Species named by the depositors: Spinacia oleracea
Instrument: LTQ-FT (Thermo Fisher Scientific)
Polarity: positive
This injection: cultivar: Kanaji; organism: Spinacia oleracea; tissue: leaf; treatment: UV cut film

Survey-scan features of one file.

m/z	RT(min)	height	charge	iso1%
552.846	41.81	1.2e4	-	-
789.764	41.81	1.1e4	-	-
394.890	41.81	1.0e4	-	-
381.036	41.81	9.2e3	-	-
382.030	41.81	7.6e3	-	-
460.706	41.81	7.5e3	-	-
236.184	41.84	1.8e4	1	10
614.266	41.84	1.4e4	-	-
691.049	41.84	1.4e4	-	-
519.354	41.84	1.3e4	-	-
502.585	41.84	8.7e3	-	-
921.384	41.84	8.4e3	-	-
425.267	41.84	7.9e3	-	-
1134.696	41.84	7.7e3	-	-
1289.685	41.88	9.5e3	1	66
663.397	41.88	8.0e3	-	-
703.389	41.88	7.4e3	-	-
719.364	41.88	6.6e3	-	-
691.029	41.91	1.4e4	-	-
394.877	41.91	9.3e3	-	-
1382.043	41.94	8.4e3	-	-
350.117	41.97	1.9e4	-	-
308.001	41.97	1.4e4	1	21
921.362	41.97	8.3e3	-	-
460.696	41.97	8.1e3	-	-
691.032	42.00	1.5e4	-	-
614.233	42.13	9.9e3	-	-
520.330	42.13	9.1e3	1	40
236.184	42.19	1.7e4	-	-
691.023	42.22	1.3e4	-	-
614.246	42.22	1.2e4	-	-
552.822	42.22	1.0e4	-	-
789.742	42.22	1.0e4	-	-
425.252	42.22	9.0e3	-	-
394.876	42.22	8.5e3	-	-
308.001	42.25	1.6e4	-	-
504.309	42.25	1.5e4	1	29
309.998	42.25	1.3e4	-	-
714.531	42.32	9.9e3	1	50
502.546	42.38	8.2e3	-	-
716.560	42.41	2.2e4	1	19
394.867	42.41	9.2e3	-	-
1091.551	42.48	6.8e3	1	53
350.117	42.51	1.9e4	-	-
690.995	42.51	1.3e4	-	-
690.985	42.51	9.4e3	-	-
394.858	42.51	9.0e3	-	-
484.276	42.51	9.0e3	-	-
614.219	42.51	8.8e3	-	-
552.794	42.51	8.6e3	-	-
460.667	42.51	8.2e3	-	-
425.232	42.51	7.6e3	-	-
696.543	42.51	6.9e3	-	-
309.998	42.54	1.4e4	-	-
308.001	42.57	1.2e4	-	-
465.262	42.57	8.5e3	-	-
552.810	42.60	1.4e4	-	-
151.433	42.60	1.1e4	-	-
691.008	42.63	1.7e4	-	-
394.868	42.63	9.5e3	-	-
1105.599	42.63	8.7e3	-	-
818.415	42.63	7.5e3	-	-
936.561	42.66	2.6e4	1	51
1037.564	42.66	1.3e4	2	65
691.019	42.66	1.3e4	-	-
454.301	42.66	1.2e4	1	19
1141.662	42.66	7.7e3	-	-
1389.849	42.66	6.8e3	1	70
502.562	42.66	6.6e3	-	-
1360.870	42.69	1.7e4	1	71
1381.965	42.69	1.0e4	-	-
614.226	42.72	1.6e4	-	-
454.303	42.72	1.5e4	1	15
789.714	42.72	1.4e4	-	-
425.237	42.72	1.2e4	-	-
394.863	42.72	1.1e4	-	-
1062.569	42.72	1.1e4	1	52
1105.584	42.72	1.1e4	-	-
502.552	42.72	1.1e4	-	-
460.673	42.72	1.0e4	-	-
921.326	42.72	1.0e4	-	-
482.325	42.72	6.6e3	-	-
308.001	42.76	1.7e4	-	-
552.803	42.76	1.5e4	-	-
1037.063	42.76	1.3e4	-	-
789.737	42.78	1.1e4	-	-
625.277	42.81	9.5e3	-	-
309.998	42.85	1.3e4	-	-
460.695	42.85	8.0e3	-	-
614.259	42.88	1.3e4	-	-
691.041	42.88	1.3e4	-	-
552.832	42.88	1.2e4	-	-
551.854	42.88	8.8e3	-	-
368.561	42.88	6.7e3	-	-
394.872	42.91	7.9e3	-	-
425.244	42.94	7.9e3	-	-
368.547	42.94	6.9e3	-	-
236.184	42.97	1.8e4	-	-
1381.981	42.97	8.6e3	-	-
460.678	42.97	7.9e3	-	-
394.867	42.97	7.3e3	-	-
394.884	43.00	9.7e3	-	-
552.828	43.03	1.3e4	-	-
368.555	43.03	7.9e3	-	-
480.310	43.05	2.1e4	1	23
691.028	43.05	1.6e4	-	-
614.253	43.05	1.5e4	-	-
394.879	43.05	1.1e4	-	-
502.574	43.05	1.0e4	-	-
425.256	43.05	9.7e3	-	-
1382.019	43.05	9.0e3	-	-
460.694	43.05	8.0e3	-	-
260.170	43.08	1.7e4	2	23
789.747	43.08	1.3e4	-	-
173.450	43.08	1.1e4	3	21
1039.677	43.11	2.5e4	1	58
309.998	43.11	1.5e4	-	-
614.234	43.14	1.0e4	-	-
394.863	43.14	7.8e3	-	-
541.282	43.20	2.1e4	-	-
789.718	43.20	8.5e3	-	-
541.617	43.26	8.9e3	-	-
552.833	43.32	7.6e3	-	-
502.564	43.35	7.6e3	-	-
541.282	43.44	1.7e4	-	-
691.015	43.44	1.2e4	-	-
614.241	43.44	1.1e4	-	-
552.818	43.44	9.5e3	-	-
236.184	43.47	1.9e4	-	-
551.855	43.51	8.2e3	2	33
425.231	43.54	8.2e3	-	-
460.665	43.54	6.7e3	-	-
309.998	43.57	1.6e4	1	17
614.214	43.57	1.3e4	-	-
690.988	43.57	1.2e4	-	-
552.795	43.57	9.8e3	-	-
789.700	43.57	9.4e3	-	-
502.538	43.57	6.8e3	-	-
614.198	43.60	1.2e4	-	-
425.217	43.60	7.1e3	-	-
812.420	43.63	9.8e3	-	-
308.001	43.67	1.5e4	-	-
381.036	43.67	9.6e3	-	-
764.533	43.73	2.3e4	-	-
691.017	43.73	1.2e4	-	-
552.817	43.73	1.0e4	-	-
541.282	43.76	2.2e4	-	-
729.495	43.76	1.7e4	1	46
921.327	43.79	7.3e3	-	-
309.998	43.82	1.6e4	-	-
394.864	43.82	7.8e3	-	-
959.614	43.82	7.3e3	1	61
1105.587	43.82	6.8e3	-	-
517.338	43.85	1.8e4	1	24
534.365	43.85	1.5e4	1	28
690.991	43.85	1.2e4	-	-
1416.894	43.85	9.9e3	1	77
1226.811	43.85	8.0e3	1	64
996.644	43.85	6.9e3	1	57
737.497	43.88	1.4e4	-	-
765.536	43.88	1.1e4	-	-
789.714	43.94	1.2e4	-	-
552.804	43.94	1.0e4	-	-
747.506	43.97	2.2e4	1	57
308.001	43.97	1.7e4	-	-
818.414	43.97	7.5e3	-	-
789.696	44.00	9.7e3	-	-
1381.931	44.00	8.1e3	-	-
1105.557	44.00	7.3e3	-	-
921.307	44.00	7.2e3	-	-
614.199	44.00	7.1e3	-	-
425.237	44.12	6.6e3	-	-
394.871	44.18	8.0e3	-	-
236.184	44.25	1.9e4	-	-
309.998	44.28	1.6e4	-	-
368.545	44.28	7.3e3	-	-
1105.600	44.31	6.7e3	-	-
460.681	44.31	6.6e3	-	-
789.725	44.35	1.0e4	-	-
1381.981	44.35	8.0e3	-	-
921.339	44.35	7.7e3	-	-
541.283	44.38	1.9e4	-	-
468.309	44.41	8.8e3	-	-
932.634	44.45	1.0e4	-	-
1382.002	44.45	7.4e3	-	-
1105.612	44.45	7.2e3	-	-
691.022	44.48	1.3e4	-	-
614.244	44.48	1.1e4	-	-
591.500	44.48	9.9e3	-	-
789.736	44.48	9.4e3	-	-
394.879	44.48	6.8e3	-	-
308.001	44.52	1.6e4	-	-
335.258	44.58	7.2e3	-	-
638.441	44.62	1.3e4	-	-
690.989	44.65	9.3e3	-	-
915.607	44.65	7.8e3	-	-
690.973	44.68	1.1e4	-	-
921.300	44.68	7.9e3	-	-
502.531	44.68	7.4e3	-	-
691.000	44.72	1.6e4	-	-
614.223	44.72	1.6e4	-	-
425.234	44.72	1.1e4	-	-
502.549	44.72	1.0e4	-	-
1381.948	44.72	8.7e3	-	-
368.540	44.72	7.7e3	-	-
853.477	44.75	1.4e4	-	-
338.342	44.75	1.2e4	-	-
468.310	44.75	1.2e4	1	30
394.859	44.75	8.8e3	-	-
460.668	44.75	7.1e3	-	-
1279.212	44.78	2.2e4	-	-
959.574	44.78	2.2e4	-	-
552.809	44.78	1.3e4	-	-
683.424	44.78	6.8e3	-	-
309.998	44.81	1.8e4	-	-
691.009	44.81	1.6e4	-	-
975.548	44.81	1.2e4	-	-
425.240	44.81	9.9e3	-	-
460.674	44.81	9.9e3	-	-
502.555	44.81	9.4e3	-	-
595.474	44.88	1.5e4	-	-
614.263	44.88	1.3e4	-	-
789.740	44.88	1.2e4	-	-
691.026	44.91	1.6e4	-	-
937.551	44.91	1.4e4	1	56
552.825	44.91	1.3e4	-	-
204.498	44.91	1.2e4	-	-
394.877	44.91	1.1e4	-	-
954.575	44.91	1.1e4	-	-
425.251	44.91	1.0e4	-	-
502.570	44.91	9.8e3	-	-
460.690	44.91	9.3e3	-	-
614.239	44.91	8.8e3	-	-
477.306	44.91	7.4e3	-	-
1312.626	44.91	6.8e3	1	82
381.036	44.94	9.4e3	-	-
378.030	44.94	7.4e3	-	-
311.995	44.94	7.0e3	-	-
1280.215	44.97	1.1e4	-	-
614.471	44.97	9.9e3	-	-
616.494	44.97	7.3e3	-	-
1133.747	45.00	2.2e4	-	-
690.987	45.00	1.9e4	-	-
757.527	45.00	1.8e4	1	48
552.795	45.00	1.5e4	-	-
622.276	45.00	1.4e4	-	-
789.700	45.00	1.3e4	-	-
394.857	45.00	1.2e4	-	-
425.230	45.00	1.1e4	-	-
502.543	45.00	1.0e4	-	-
460.665	45.00	9.9e3	-	-
468.793	45.00	8.5e3	2	58
595.474	45.03	2.0e4	1	49
614.215	45.03	1.8e4	-	-
306.741	45.03	1.7e4	-	-
204.498	45.03	1.5e4	3	37
852.808	45.03	1.4e4	-	-
1286.704	45.03	1.4e4	-	-
1105.559	45.03	1.1e4	-	-
921.307	45.03	9.7e3	-	-
1261.698	45.03	9.4e3	-	-
968.635	45.03	8.5e3	1	66
368.531	45.03	6.9e3	-	-
1007.646	45.06	1.2e4	-	-
1104.710	45.06	8.1e3	-	-
1314.623	45.06	8.0e3	-	-
1022.663	45.06	7.2e3	-	-
460.656	45.06	6.8e3	-	-
614.205	45.10	1.8e4	-	-
690.967	45.10	1.7e4	-	-
1278.710	45.10	1.7e4	-	-
775.510	45.10	1.6e4	1	54
614.192	45.10	1.6e4	-	-
789.670	45.10	1.3e4	-	-
335.259	45.10	1.1e4	-	-
387.767	45.10	1.1e4	-	-
502.525	45.10	1.1e4	-	-
1165.673	45.10	9.5e3	-	-
976.551	45.10	8.3e3	-	-
996.629	45.10	7.5e3	-	-
551.426	45.10	7.4e3	1	49
843.456	45.10	6.6e3	-	-
853.143	45.13	1.8e4	1	23
394.842	45.13	1.2e4	-	-
1134.750	45.13	1.1e4	-	-
425.214	45.13	1.1e4	-	-
921.276	45.13	9.6e3	-	-
834.575	45.13	7.1e3	-	-
613.468	45.16	2.4e4	-	-
552.787	45.16	1.5e4	-	-
338.342	45.16	1.5e4	-	-
789.693	45.16	1.3e4	-	-
502.535	45.16	1.2e4	-	-
394.851	45.16	1.1e4	-	-
425.223	45.16	9.9e3	-	-
308.001	45.19	2.0e4	1	17
601.411	45.19	7.7e3	-	-
1099.647	45.19	6.9e3	1	61
311.995	45.19	6.9e3	-	-
1120.734	45.22	2.0e4	1	37
691.006	45.22	1.7e4	-	-
614.230	45.22	1.6e4	-	-
552.808	45.22	1.5e4	-	-
789.714	45.22	1.2e4	-	-
394.866	45.22	1.1e4	-	-
502.557	45.22	1.0e4	-	-
425.240	45.22	9.3e3	-	-
460.678	45.22	8.6e3	-	-
758.531	45.22	8.1e3	-	-
1262.701	45.22	6.8e3	-	-
960.578	45.25	1.3e4	-	-
425.235	45.25	1.0e4	-	-
1021.661	45.25	9.6e3	-	-
1381.968	45.25	9.2e3	-	-
921.327	45.25	8.5e3	-	-
368.538	45.25	7.0e3	-	-
306.746	45.25	6.7e3	-	-
309.998	45.28	1.8e4	1	20
655.514	45.32	1.3e4	-	-
460.664	45.32	8.9e3	-	-
778.547	45.32	8.9e3	-	-
789.733	45.38	1.2e4	-	-
921.345	45.38	9.7e3	-	-
381.036	45.38	9.5e3	-	-
1105.605	45.38	9.3e3	-	-
394.879	45.38	7.4e3	-	-
1165.338	45.38	7.1e3	-	-
460.684	45.38	6.9e3	-	-
425.247	45.38	6.8e3	-	-
308.001	45.44	1.8e4	-	-
691.019	45.44	1.5e4	-	-
614.240	45.44	1.3e4	-	-
552.814	45.44	1.2e4	-	-
784.478	45.44	1.1e4	1	45
335.259	45.44	9.5e3	1	33
394.876	45.44	9.5e3	-	-
614.252	45.44	8.4e3	-	-
502.570	45.44	7.5e3	-	-
425.241	45.44	7.1e3	-	-
378.030	45.44	7.0e3	-	-
614.219	45.47	1.4e4	-	-
350.118	45.50	1.5e4	-	-
852.809	45.50	1.2e4	1	83
1287.707	45.50	1.1e4	-	-
957.628	45.50	8.1e3	-	-
338.342	45.50	8.1e3	1	32
940.599	45.50	6.9e3	-	-
506.325	45.54	1.4e4	-	-
394.860	45.54	1.0e4	-	-
460.670	45.54	7.0e3	-	-
309.998	45.57	1.6e4	-	-
1279.713	45.60	2.1e4	-	-
502.540	45.60	8.2e3	-	-
541.283	45.63	1.4e4	-	-
552.791	45.63	1.1e4	-	-
614.193	45.67	1.0e4	-	-
552.779	45.67	7.3e3	-	-
236.184	45.73	1.6e4	-	-
394.870	45.73	8.7e3	-	-
496.341	45.76	1.2e4	1	24
683.423	45.80	7.0e3	-	-
753.553	45.83	1.1e4	1	53
502.531	45.83	7.8e3	-	-
1381.919	45.83	7.4e3	-	-
933.637	45.83	6.7e3	-	-
591.500	45.87	1.0e4	-	-
789.723	45.94	1.0e4	-	-
394.868	45.94	7.0e3	-	-
552.795	46.00	1.1e4	-	-
394.858	46.00	7.9e3	-	-
921.313	46.00	7.3e3	-	-
425.231	46.00	7.0e3	-	-
583.416	46.04	1.6e4	1	50
599.411	46.11	9.4e3	-	-
625.277	46.11	7.8e3	-	-
1105.566	46.11	7.5e3	-	-
502.546	46.11	7.4e3	-	-
541.282	46.14	2.0e4	-	-
236.184	46.14	1.9e4	-	-
350.117	46.14	1.6e4	-	-
552.815	46.14	9.5e3	-	-
617.421	46.17	1.4e4	1	50
932.634	46.17	1.2e4	-	-
691.010	46.17	9.9e3	-	-
425.246	46.17	7.2e3	-	-
739.512	46.24	1.9e4	1	30
309.998	46.24	1.6e4	-	-
614.241	46.24	1.2e4	-	-
789.733	46.24	9.3e3	-	-
541.617	46.24	8.9e3	-	-
1381.995	46.24	6.9e3	-	-
921.348	46.24	6.8e3	-	-
691.019	46.28	1.2e4	-	-
552.819	46.28	9.7e3	-	-
551.353	46.34	9.4e3	1	29
394.877	46.34	7.7e3	-	-
818.413	46.34	7.0e3	-	-
691.035	46.37	1.3e4	-	-
425.259	46.37	8.0e3	-	-
614.262	46.41	1.3e4	-	-
